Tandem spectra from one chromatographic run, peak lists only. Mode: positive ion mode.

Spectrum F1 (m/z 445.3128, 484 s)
283.2612 26
284.2642 5
445.3127 100

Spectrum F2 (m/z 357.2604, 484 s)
102.0558 6
130.0502 14
148.0599 10
269.2444 24
270.2442 4
357.2605 100

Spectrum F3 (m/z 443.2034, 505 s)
142.9370 23
283.2597 15
284.2637 8
307.2613 5
363.2469 6
443.2054 100

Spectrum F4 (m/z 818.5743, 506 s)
227.1985 7
309.2778 55
310.2811 10
341.2646 79
342.2680 15
398.3617 100
399.3669 27
400.3639 4
421.2208 16
443.2006 8

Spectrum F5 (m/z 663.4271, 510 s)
227.1997 6
663.4282 100

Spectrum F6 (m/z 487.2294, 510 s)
142.9398 10
365.1443 15
367.2770 7
383.1505 11
384.1560 7
401.1635 10
419.1756 46
420.1769 13
437.1860 23
487.2292 100

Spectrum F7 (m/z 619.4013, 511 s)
617.3744 5
619.4019 100

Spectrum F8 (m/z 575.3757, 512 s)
575.3766 100

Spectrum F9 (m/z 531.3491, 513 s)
411.3028 5
531.3492 100

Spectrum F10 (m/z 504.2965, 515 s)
102.0928 6
283.2612 100
284.2658 19
285.2712 7
380.3105 8
407.3364 9
442.1441 6
504.2977 23

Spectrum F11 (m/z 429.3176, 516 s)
309.2768 20
310.3082 100
311.3119 29
429.3152 41

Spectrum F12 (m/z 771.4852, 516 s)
767.9678 5
771.4847 100

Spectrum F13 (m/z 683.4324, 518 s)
339.1557 3
371.1589 4
683.4327 100

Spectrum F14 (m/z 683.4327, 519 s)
339.1554 3
683.4328 100

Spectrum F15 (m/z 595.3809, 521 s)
509.2718 3
517.3708 4
595.3789 100

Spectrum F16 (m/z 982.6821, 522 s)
311.2932 37
312.2968 8
430.3876 100
431.3911 29
432.3924 5

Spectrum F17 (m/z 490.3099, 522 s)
133.0855 6
311.2996 6
365.1488 6
383.1528 7
401.1640 8
419.1775 7
487.3124 6
487.3650 7
490.3097 100

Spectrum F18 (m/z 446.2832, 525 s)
133.0849 12
177.1127 12
309.2758 13
310.2815 23
311.2802 14
391.3636 10
401.1634 19
443.3313 10
446.2814 100

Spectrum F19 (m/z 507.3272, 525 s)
142.0584 2
244.0847 3
309.2773 38
310.2800 13
311.2907 2
381.1858 2
421.2126 3
429.3163 3
507.3275 100

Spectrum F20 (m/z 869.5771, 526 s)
283.2668 3
449.3674 3
575.2792 6
869.5795 100

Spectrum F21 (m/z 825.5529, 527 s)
824.4768 1
825.5521 100

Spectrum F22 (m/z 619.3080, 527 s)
133.0855 5
144.0757 2
177.1086 3
283.2602 4
499.3597 9
500.3672 4
539.3466 2
617.3902 3
619.3079 100

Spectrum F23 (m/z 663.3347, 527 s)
283.2600 2
543.3860 6
544.3912 2
561.3924 2
563.4067 2
663.3356 100

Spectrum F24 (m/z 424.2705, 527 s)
324.3250 100
424.2716 6

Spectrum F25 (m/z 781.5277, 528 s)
184.0727 1
311.2900 1
430.3869 1
431.4001 1
781.5280 100

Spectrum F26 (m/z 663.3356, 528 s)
133.0851 2
543.3835 5
563.4033 2
663.3359 100

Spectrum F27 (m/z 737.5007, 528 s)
133.0868 1
177.1123 1
283.2632 2
371.1649 1
737.5020 100

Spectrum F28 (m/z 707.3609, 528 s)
102.0668 2
124.0805 2
133.0849 3
177.1122 5
210.1119 2
221.1323 2
283.2620 11
587.4183 4
606.4255 2
707.3616 100

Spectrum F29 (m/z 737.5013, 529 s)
737.2725 1
737.5024 100

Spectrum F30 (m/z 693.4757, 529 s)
133.0851 1
146.0946 1
177.1151 1
232.1281 1
283.2624 2
371.1647 1
693.4764 100

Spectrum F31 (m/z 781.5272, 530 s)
781.5269 100

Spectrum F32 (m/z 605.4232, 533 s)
133.0865 1
605.4222 100

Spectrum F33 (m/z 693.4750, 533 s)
184.0724 2
283.2574 2
371.1600 2
693.4750 100

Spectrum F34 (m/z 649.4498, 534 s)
133.0885 2
647.4132 2
649.4493 100

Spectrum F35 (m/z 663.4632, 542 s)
283.2582 5
663.4651 100

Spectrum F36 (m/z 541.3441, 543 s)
144.0745 4
177.1100 4
187.0966 6
283.2598 9
311.2922 10
541.3432 100

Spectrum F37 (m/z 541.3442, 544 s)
187.0960 15
311.2923 14
541.3444 100

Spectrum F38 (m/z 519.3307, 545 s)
133.0849 8
144.0757 5
177.1118 5
456.1696 5
474.1818 5
516.8284 5
517.3694 61
519.3315 100

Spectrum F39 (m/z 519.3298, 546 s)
133.0862 8
144.0766 12
260.1054 5
274.1218 6
289.1580 5
474.1794 9
517.3683 42
519.3297 100

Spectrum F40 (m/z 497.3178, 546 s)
133.0838 6
144.0781 6
177.1109 11
283.2619 8
497.3179 100

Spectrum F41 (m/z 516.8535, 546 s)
133.0869 100
377.2150 83
474.1856 90

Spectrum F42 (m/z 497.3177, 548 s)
133.0866 7
333.1910 6
494.3077 5
497.3172 100

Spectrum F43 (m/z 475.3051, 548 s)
177.1123 8
289.1625 6
311.2896 7
473.3416 28
475.3052 100

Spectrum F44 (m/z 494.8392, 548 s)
133.0843 99
177.1108 100
375.1952 73

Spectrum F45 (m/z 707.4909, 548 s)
184.0697 4
707.4896 100

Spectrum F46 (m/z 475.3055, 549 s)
144.0764 4
333.1873 5
377.2173 5
472.2969 6
473.3474 19
475.3061 100

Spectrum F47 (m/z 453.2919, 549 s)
133.0841 8
450.7870 6
453.2888 100

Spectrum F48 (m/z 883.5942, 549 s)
177.1150 2
883.5966 100

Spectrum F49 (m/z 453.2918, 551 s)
453.2925 100
453.7916 94

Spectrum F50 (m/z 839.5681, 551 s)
839.5700 100

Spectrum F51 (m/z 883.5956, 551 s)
881.6024 3
883.5961 100

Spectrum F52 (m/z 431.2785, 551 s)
177.1100 13
311.2937 38
312.3009 14
333.1869 15
428.7751 11
429.3133 31
431.2798 100

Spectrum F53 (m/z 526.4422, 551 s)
199.1320 89
200.1363 9
283.2614 100
284.2646 18
285.2657 6
311.2948 6
524.3420 5
526.4484 23

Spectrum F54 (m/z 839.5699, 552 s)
133.0839 1
837.5378 2
839.5693 100

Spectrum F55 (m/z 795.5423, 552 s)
133.0836 1
793.5336 1
795.5439 100

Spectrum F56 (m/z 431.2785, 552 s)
311.2948 66
312.2957 31
339.3304 18
429.3194 18
431.2763 100

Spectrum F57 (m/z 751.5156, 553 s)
385.1772 3
386.1833 2
749.5073 2
751.5186 100

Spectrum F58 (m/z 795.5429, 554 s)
793.4799 1
795.5441 100

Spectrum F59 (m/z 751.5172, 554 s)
385.1817 1
749.3425 1
751.5175 100

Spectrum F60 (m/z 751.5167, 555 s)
751.5159 100

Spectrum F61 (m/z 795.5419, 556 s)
283.2602 3
793.5331 3
795.5422 100

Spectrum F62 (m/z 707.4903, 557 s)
707.4910 100

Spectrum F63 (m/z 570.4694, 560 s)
133.0848 5
199.1319 7
215.1269 100
216.1289 12
297.2744 5
311.2928 100
312.2962 30
313.2973 4
368.3500 6
570.4709 38

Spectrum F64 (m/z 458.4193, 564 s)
339.3248 100
340.3271 26
341.3317 4
458.4191 11

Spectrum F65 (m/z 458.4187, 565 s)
311.2949 4
325.3138 5
339.3232 100
340.3262 30
341.3318 6
415.1758 5
456.4077 7
458.4178 12

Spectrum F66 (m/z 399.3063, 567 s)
283.2600 2
311.2890 17
312.2972 2
399.3063 100

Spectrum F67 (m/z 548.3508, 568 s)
133.0874 4
144.0754 6
166.0882 4
548.3523 100

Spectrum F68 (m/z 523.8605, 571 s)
133.0849 100
144.0768 46
166.0910 44
169.1210 46
177.1103 46
283.2592 62
377.2097 52
385.1772 81

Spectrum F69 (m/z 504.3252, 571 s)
133.0841 5
177.1125 5
311.2921 8
415.1820 6
504.3246 100

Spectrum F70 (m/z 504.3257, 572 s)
133.0853 5
144.0769 5
177.1116 4
311.2942 4
333.1859 4
504.3237 100

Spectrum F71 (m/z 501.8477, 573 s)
133.0853 65
144.0759 84
166.0895 100
177.1115 52
333.1852 51
377.2144 47
379.1638 65
415.1759 50
499.3695 72

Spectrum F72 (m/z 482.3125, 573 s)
133.0861 7
144.0749 8
166.0905 6
177.1118 5
365.3430 5
377.2087 5
482.3116 100

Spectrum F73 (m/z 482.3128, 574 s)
133.0861 6
177.1111 6
221.1358 6
375.1921 6
377.2124 8
482.3119 100

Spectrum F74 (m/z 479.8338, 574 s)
133.0838 83
144.0747 59
177.1106 100
221.1376 66
333.1810 46

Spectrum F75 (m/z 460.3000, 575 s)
177.1110 6
311.2928 46
312.2955 12
333.1908 6
339.3211 12
397.1690 7
460.2987 100

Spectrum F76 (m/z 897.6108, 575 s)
897.6099 100

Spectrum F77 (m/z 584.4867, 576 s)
199.1321 94
200.1368 12
311.2932 100
312.2946 29
313.3020 4
325.3119 3
584.4880 35

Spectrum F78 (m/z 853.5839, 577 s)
133.0864 2
177.1100 1
311.2892 1
853.5853 100

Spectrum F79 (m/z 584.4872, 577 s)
109.1036 6
199.1325 78
200.1359 10
311.2926 100
312.2974 20
313.3008 4
584.4875 21

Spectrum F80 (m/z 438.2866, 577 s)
437.2342 10
438.2847 100

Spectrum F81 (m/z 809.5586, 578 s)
133.0876 1
184.0731 1
427.2091 4
809.5598 100

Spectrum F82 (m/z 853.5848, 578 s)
427.2073 2
853.5865 100

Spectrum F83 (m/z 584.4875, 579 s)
133.0826 4
199.1328 75
200.1357 8
283.2813 6
311.2928 100
312.2971 37
313.2979 4
584.4871 27

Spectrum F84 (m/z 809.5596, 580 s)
177.1092 1
184.0723 1
311.2962 1
427.2111 4
428.2180 1
809.5603 100

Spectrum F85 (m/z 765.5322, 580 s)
764.4741 1
764.8118 1
765.5330 100

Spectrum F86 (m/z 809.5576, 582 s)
427.2092 11
721.5036 4
809.5565 100

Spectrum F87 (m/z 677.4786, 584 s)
124.0800 1
133.0845 2
144.0753 1
146.0935 1
177.1110 2
188.1013 1
311.2910 1
377.2145 1
675.4300 1
677.4796 100

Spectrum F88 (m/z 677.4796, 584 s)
133.0846 1
144.0768 1
166.0888 1
177.1132 1
188.0997 1
210.1146 1
283.2636 1
677.4808 100

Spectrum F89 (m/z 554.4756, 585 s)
109.1010 6
199.1317 85
200.1358 12
311.2927 100
312.2954 19
554.4753 25

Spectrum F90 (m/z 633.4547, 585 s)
283.2574 1
633.4532 100

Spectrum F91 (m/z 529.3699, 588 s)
171.1370 19
172.1401 2
283.2618 22
284.2702 4
529.3697 100

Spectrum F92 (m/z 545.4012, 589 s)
177.1131 1
545.4005 100

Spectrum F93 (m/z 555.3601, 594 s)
171.1340 19
177.1136 6
199.1308 7
200.1336 6
309.2760 15
311.2936 7
515.2631 12
516.2687 7
555.3618 100

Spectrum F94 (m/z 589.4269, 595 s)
133.0846 5
144.0757 5
146.0946 5
166.0902 5
177.1091 4
311.2935 5
377.2096 5
589.4272 100

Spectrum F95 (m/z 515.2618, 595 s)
142.9384 15
144.9352 2
283.2639 2
347.2532 1
391.2714 2
395.3121 5
396.3153 2
411.3089 1
435.3032 3
515.2626 100

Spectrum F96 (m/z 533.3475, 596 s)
144.0762 4
177.1136 8
333.1884 4
525.2941 5
531.2213 4
531.3887 4
533.3464 100

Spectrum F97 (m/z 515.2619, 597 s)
133.0849 3
142.9381 11
283.2656 5
395.3102 8
435.3004 5
511.8278 4
512.3312 6
512.8302 6
515.2620 100

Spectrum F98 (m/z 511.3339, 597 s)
133.0874 4
144.0747 9
166.0862 4
177.1120 7
221.1403 5
333.1904 5
421.2435 5
511.3330 100

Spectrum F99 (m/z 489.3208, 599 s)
134.0910 3
144.0772 5
166.0863 4
333.1837 6
367.3591 5
368.3622 7
377.2152 3
413.3214 7
481.2603 4
489.3215 100

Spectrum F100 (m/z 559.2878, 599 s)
133.0854 8
177.1132 7
210.1165 6
439.3369 9
440.3398 5
559.2885 100

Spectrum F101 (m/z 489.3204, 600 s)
133.0861 9
144.0761 6
177.1111 9
221.1370 5
333.1937 4
367.3540 14
368.3600 11
413.3221 6
421.2366 5
489.3203 100

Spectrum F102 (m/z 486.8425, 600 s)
144.0775 17
177.1111 26
333.1914 17
367.3552 100
368.3580 51
377.2118 12
481.2618 15

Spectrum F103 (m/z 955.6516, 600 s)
559.2828 5
782.4877 6
782.9998 6
955.6567 100

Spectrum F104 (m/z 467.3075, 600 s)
177.1111 7
377.2118 7
467.3076 100

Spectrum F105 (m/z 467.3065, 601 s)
281.2437 7
309.2755 7
467.3069 100

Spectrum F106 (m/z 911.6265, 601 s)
133.0825 2
911.6243 100

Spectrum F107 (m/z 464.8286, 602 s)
281.2457 100

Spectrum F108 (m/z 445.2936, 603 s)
445.2919 100
445.7925 74

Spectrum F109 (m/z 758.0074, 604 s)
133.0851 100
166.0883 62
177.1087 31
184.0732 64
188.1029 44
210.1192 30
221.1357 33
333.1853 30

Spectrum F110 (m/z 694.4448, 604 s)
144.0756 9
177.1077 9
188.1013 8
283.2637 11
311.2908 9
691.3636 69
691.4958 45
692.3706 39
692.4969 34
694.4451 100

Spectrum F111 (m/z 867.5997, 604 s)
867.4716 7
867.6000 100

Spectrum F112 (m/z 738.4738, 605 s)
144.0765 4
166.0904 3
177.1108 8
232.1268 3
333.1856 4
735.3928 30
735.5220 62
736.3928 22
736.5258 34
738.4733 100

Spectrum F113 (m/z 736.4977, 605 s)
133.0846 100
144.0716 50
166.0869 56
177.1086 86
221.1372 60
311.2889 43
333.1874 41
734.1072 61
734.4452 67
734.7725 32

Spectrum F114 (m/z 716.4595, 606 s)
133.0844 3
144.0764 4
177.1118 5
188.1010 5
311.2910 4
377.2126 4
421.2377 4
633.4498 5
634.4542 3
716.4595 100

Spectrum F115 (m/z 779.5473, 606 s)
133.0848 1
177.1114 1
184.0693 1
694.4532 1
694.9496 1
777.4977 2
779.5480 100

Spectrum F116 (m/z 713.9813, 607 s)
133.0855 59
144.0766 57
166.0880 25
177.1090 39
188.1006 50
311.2904 32
333.1845 32
377.2126 24
633.4493 100
634.4490 40

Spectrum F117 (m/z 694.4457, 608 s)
133.0857 5
166.0873 4
177.1116 5
188.1010 3
311.2904 3
691.3671 32
691.4951 63
692.3657 21
692.4956 41
694.4464 100

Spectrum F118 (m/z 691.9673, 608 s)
133.0870 81
144.0761 65
166.0898 100
177.1098 76
221.1405 42
311.2921 42
377.2139 51
689.4470 35
690.0894 86
690.4232 80

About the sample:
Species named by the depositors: Homo sapiens
Mass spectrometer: maXis
Material: child mattress dust
Health: no asthma
Study: Mattress Dust
Repository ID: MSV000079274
